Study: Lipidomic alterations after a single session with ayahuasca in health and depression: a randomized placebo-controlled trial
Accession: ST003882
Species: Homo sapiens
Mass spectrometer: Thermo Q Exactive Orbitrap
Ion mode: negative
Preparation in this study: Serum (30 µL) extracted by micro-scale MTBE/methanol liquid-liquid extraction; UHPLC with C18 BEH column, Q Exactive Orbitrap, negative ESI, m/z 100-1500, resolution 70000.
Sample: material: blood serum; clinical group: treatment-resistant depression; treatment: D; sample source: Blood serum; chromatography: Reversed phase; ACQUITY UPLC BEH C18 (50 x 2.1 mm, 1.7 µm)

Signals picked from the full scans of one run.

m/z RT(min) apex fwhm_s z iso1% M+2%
389.1816 13.61 2.0e5 7 - - -
503.2858 13.61 1.7e5 11 - - -
675.9939 13.61 1.5e5 5 - - -
202.9969 13.63 3.2e5 15 - - -
239.1288 13.63 2.7e5 9 - - -
359.2075 13.63 1.7e5 15 - - -
315.1811 13.63 1.6e5 12 - - -
345.2280 13.63 9.2e4 10 - - -
141.0123 13.64 2.0e5 11 - - -
461.2393 13.64 1.7e5 12 - - -
159.0149 13.64 8.2e4 9 - - -
333.1552 13.65 1.6e5 12 - - -
140.9722 13.65 1.5e5 10 - - -
860.9919 13.65 1.5e5 5 - - -
273.0982 13.65 1.4e5 6 - - -
606.9857 13.65 1.4e5 7 - - -
203.0926 13.65 9.5e4 4 - - -
201.0158 13.66 1.8e5 7 - - -
229.1442 13.66 1.5e5 9 - - -
127.9965 13.66 1.5e5 10 - - -
700.9812 13.66 1.2e5 5 - - -
373.2234 13.66 9.3e4 3 - - -
347.0655 13.66 8.4e4 8 - - -
136.8630 13.67 3.3e5 12 - - -
501.3069 13.67 1.4e5 6 - - -
517.3015 13.67 1.1e5 6 - - -
149.0606 13.67 1.1e5 10 - - -
531.2818 13.67 1.0e5 4 - - -
167.0712 13.67 1.0e5 4 - - -
224.0229 13.67 9.9e4 8 - - -
423.1795 13.67 9.8e4 4 - - -
204.9935 13.67 9.5e4 15 - - -
464.0154 13.69 1.2e5 6 - - -
213.0771 13.69 1.1e5 4 - - -
246.9944 13.69 7.7e4 4 - - -
382.9823 13.69 7.4e4 5 - - -
217.0866 13.70 4.1e5 7 - - -
125.8999 13.70 2.7e5 15 - - -
103.0401 13.70 1.0e5 11 - - -
141.0625 13.71 1.4e5 10 - - -
141.0090 13.71 1.2e5 14 - - -
269.1759 13.71 8.8e4 12 - - -
247.0134 13.72 2.1e5 10 - - -
217.0220 13.72 1.9e5 17 - - -
100.9336 13.72 9.5e4 6 - - -
341.1604 13.72 7.7e4 4 - - -
449.0978 13.72 7.2e4 10 - - -
171.0274 13.74 1.6e5 10 - - -
174.0019 13.75 2.9e5 6 - - -
125.9000 13.75 2.0e5 6 - - -
516.9223 13.75 1.9e5 4 - - -
140.9727 13.75 1.5e5 8 - - -
127.8972 13.75 1.4e5 15 - - -
301.1655 13.75 1.1e5 7 - - -
260.9535 13.75 6.7e4 6 - - -
434.9200 13.76 2.5e5 6 - - -
213.0157 13.76 8.1e4 6 - - -
374.9086 13.76 7.7e4 4 - - -
358.9344 13.77 3.6e5 4 - - -
352.9172 13.77 3.1e5 7 - - -
117.0193 13.77 2.4e5 7 - - -
282.9481 13.77 1.8e5 7 - - -
178.9506 13.77 1.4e5 4 - - -
440.9374 13.77 9.8e4 5 - - -
256.9455 13.77 9.0e4 3 - - -
674.9139 13.77 8.8e4 3 - - -
241.0387 13.77 7.9e4 10 - - -
285.2706 13.77 7.3e4 10 - - -
283.1550 13.79 7.9e4 11 - - -
178.9631 13.80 2.7e5 7 - - -
223.7982 13.81 1.6e5 10 - - -
197.9630 13.81 1.5e5 18 - - -
221.8003 13.81 1.3e5 7 - - -
230.0279 13.81 8.0e4 4 - - -
399.2021 13.81 7.4e4 8 - - -
341.2334 13.81 7.1e4 6 - - -
183.0662 13.81 6.8e4 6 - - -
148.9701 13.82 2.3e5 11 - - -
298.2468 13.83 1.2e5 12 - - -
285.1346 13.83 6.7e4 6 - - -
283.2280 13.85 8.4e4 8 - - -
412.8956 13.87 9.0e4 4 - - -
341.1964 13.87 7.1e4 8 - - -
256.2002 13.88 6.7e4 11 - - -
308.9928 13.90 8.8e4 9 - - -
189.0768 13.92 6.8e4 6 - - -
